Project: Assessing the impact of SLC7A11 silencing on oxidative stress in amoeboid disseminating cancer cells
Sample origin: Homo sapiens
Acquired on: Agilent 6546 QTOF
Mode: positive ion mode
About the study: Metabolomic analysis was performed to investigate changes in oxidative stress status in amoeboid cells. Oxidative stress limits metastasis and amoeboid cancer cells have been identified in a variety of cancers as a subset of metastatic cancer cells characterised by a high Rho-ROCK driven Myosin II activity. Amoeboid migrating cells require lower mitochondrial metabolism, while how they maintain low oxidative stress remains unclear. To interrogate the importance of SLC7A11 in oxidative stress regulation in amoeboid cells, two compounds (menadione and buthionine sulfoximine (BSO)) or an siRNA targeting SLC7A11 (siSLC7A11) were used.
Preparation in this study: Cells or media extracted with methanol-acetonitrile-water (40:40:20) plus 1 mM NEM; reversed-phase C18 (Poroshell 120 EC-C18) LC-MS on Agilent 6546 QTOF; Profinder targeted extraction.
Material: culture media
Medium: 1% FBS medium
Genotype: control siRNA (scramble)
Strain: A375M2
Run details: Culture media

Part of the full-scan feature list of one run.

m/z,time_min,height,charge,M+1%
788.744,0.79,6.3e3,-,-
780.751,0.81,9.9e3,-,-
962.727,0.81,6.7e3,-,-
574.833,0.83,1.3e4,-,-
427.825,0.83,6.5e3,-,-
252.142,0.84,1.6e4,-,-
405.844,0.84,1.3e4,1,16
750.796,0.84,1.0e4,-,-
358.881,0.86,9.3e3,-,-
1118.691,0.88,9.3e3,-,-
531.404,0.89,1.5e4,1,39
942.726,0.89,8.7e3,-,-
926.758,0.89,7.9e3,-,-
126.054,0.91,1.6e4,-,-
1294.650,0.91,6.7e3,-,-
1080.742,0.93,2.0e4,-,-
1102.721,0.93,8.9e3,-,-
1109.701,0.93,8.0e3,-,-
955.710,0.93,5.1e3,-,-
581.807,0.94,2.1e4,1,13
904.779,0.94,1.8e4,1,13
728.817,0.96,2.1e4,-,-
1278.687,0.96,5.9e3,-,-
570.835,0.96,5.8e3,-,-
902.800,0.98,2.5e4,1,13
933.731,0.98,6.7e3,-,-
1446.653,0.98,6.4e3,-,-
726.838,0.99,3.3e4,1,10
704.858,0.99,1.4e4,-,-
1109.694,0.99,9.5e3,1,20
757.769,0.99,7.5e3,-,-
1644.597,0.99,6.1e3,-,-
1408.711,0.99,5.5e3,-,-
918.768,1.01,2.9e4,-,-
528.896,1.01,2.6e4,-,-
880.821,1.01,1.2e4,-,-
1308.638,1.01,7.9e3,-,-
177.974,1.03,1.1e4,-,-
110.939,1.03,1.1e4,-,-
1056.783,1.03,1.0e4,1,14
